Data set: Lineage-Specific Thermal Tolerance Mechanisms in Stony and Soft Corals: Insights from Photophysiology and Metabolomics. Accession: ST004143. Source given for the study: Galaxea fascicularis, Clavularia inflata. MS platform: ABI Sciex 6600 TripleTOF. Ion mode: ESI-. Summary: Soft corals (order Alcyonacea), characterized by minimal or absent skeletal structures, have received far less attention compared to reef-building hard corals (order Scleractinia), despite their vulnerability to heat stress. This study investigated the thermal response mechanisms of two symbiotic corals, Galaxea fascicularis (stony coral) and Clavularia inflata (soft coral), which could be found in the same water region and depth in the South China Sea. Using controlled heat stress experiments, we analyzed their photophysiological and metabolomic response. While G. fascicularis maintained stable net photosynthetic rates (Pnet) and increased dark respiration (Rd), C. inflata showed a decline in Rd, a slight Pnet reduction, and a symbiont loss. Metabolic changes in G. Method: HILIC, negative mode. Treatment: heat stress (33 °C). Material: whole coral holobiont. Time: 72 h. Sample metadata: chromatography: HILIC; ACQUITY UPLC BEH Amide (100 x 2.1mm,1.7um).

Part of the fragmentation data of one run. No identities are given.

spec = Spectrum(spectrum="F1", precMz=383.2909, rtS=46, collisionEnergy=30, msms=[(347.2524, 100), (78.9203, 39), (383.2900, 30)])

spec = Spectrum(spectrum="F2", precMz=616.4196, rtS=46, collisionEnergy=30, msms=[(616.4214, 100), (614.4583, 3), (360.2082, 2), (80.9180, 1), (360.1869, 1)])

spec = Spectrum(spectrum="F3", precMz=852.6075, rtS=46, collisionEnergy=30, msms=[(778.5692, 100), (852.5966, 6)])

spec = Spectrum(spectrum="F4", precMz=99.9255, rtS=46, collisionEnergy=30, msms=[(41.9996, 100)])

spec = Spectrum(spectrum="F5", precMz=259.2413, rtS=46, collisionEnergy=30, msms=[(78.9199, 100), (59.0126, 19), (199.1651, 10)])

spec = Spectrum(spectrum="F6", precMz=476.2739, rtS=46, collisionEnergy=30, msms=[(283.2632, 100), (476.2706, 25)])

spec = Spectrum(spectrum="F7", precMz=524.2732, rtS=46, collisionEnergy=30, msms=[(331.2628, 100), (524.2751, 55), (192.0079, 4)])

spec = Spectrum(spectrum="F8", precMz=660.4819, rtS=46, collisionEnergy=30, msms=[(660.4844, 100), (376.2133, 1), (331.2532, 1), (658.3739, 1), (124.0059, 1)])

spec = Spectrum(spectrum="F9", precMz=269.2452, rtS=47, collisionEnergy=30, msms=[(65.9985, 100), (112.0403, 38), (113.0429, 28), (67.0022, 23)])

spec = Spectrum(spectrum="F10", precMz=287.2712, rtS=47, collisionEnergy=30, msms=[(104.9994, 100), (112.0364, 69), (80.9194, 59), (99.0294, 32), (254.2151, 26), (227.2006, 25), (59.0151, 12)])

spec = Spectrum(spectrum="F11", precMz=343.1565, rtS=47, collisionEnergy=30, msms=[(343.1516, 100), (281.2426, 39), (283.2634, 33), (331.2672, 20), (198.0281, 4), (59.0128, 2), (61.9886, 2)])

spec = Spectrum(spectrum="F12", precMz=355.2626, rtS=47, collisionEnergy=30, msms=[(240.0401, 100), (319.2264, 33), (239.0514, 19), (310.0368, 11), (309.2738, 11), (59.0146, 9)])

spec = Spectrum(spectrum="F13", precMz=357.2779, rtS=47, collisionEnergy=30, msms=[(183.0061, 100), (183.0133, 73), (339.1729, 25)])

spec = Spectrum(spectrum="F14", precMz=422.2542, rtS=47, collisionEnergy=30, msms=[(422.2561, 100), (116.9272, 2), (304.2464, 1), (304.2329, 1)])

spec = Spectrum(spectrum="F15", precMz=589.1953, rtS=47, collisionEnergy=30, msms=[(78.9200, 100), (80.9150, 13), (332.2693, 9)])

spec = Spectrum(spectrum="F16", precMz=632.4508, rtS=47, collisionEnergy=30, msms=[(632.4528, 100)])

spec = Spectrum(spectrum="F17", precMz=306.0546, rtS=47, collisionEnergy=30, msms=[(59.0151, 100), (224.7603, 54), (112.0385, 46), (224.7739, 38), (115.0335, 8)])

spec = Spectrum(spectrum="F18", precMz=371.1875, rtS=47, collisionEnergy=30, msms=[(371.1891, 100), (309.2701, 7), (311.2851, 6), (223.0360, 5), (275.2014, 2), (183.0119, 2), (61.9915, 1), (78.9182, 1), (303.2180, 1)])

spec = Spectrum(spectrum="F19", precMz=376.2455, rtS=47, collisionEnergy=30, msms=[(126.0553, 100), (280.2341, 7)])

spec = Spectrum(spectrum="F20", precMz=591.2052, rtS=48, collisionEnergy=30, msms=[(78.9188, 100), (80.9165, 54), (428.2473, 24), (283.2641, 7)])

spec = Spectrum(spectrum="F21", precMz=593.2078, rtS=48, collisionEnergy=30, msms=[(80.9172, 100), (78.9201, 13), (311.2921, 5)])

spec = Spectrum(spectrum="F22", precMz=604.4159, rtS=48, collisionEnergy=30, msms=[(604.4233, 100), (303.2339, 1), (301.2237, 1)])

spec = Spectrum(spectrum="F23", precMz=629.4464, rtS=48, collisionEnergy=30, msms=[(629.4524, 100), (303.2338, 57), (301.2161, 14), (604.3995, 6), (327.2394, 5), (259.2471, 5), (604.4347, 3)])

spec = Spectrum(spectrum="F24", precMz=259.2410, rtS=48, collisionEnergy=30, msms=[(78.9196, 100), (80.9168, 9)])

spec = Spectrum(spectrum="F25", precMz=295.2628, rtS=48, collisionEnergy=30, msms=[(295.2641, 100), (78.9191, 5), (80.9159, 1)])

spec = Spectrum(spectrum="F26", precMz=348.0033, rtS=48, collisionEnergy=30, msms=[(78.9190, 100)])

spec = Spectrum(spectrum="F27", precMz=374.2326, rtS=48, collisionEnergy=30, msms=[(278.2226, 100), (78.9169, 89)])

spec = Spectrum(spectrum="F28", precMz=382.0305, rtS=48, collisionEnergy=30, msms=[(80.9169, 100), (78.9187, 5)])

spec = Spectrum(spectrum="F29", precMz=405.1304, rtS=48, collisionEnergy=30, msms=[(78.9184, 100), (80.9173, 64)])

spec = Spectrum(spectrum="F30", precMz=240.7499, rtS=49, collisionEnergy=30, msms=[(80.9172, 100), (78.9191, 43)])
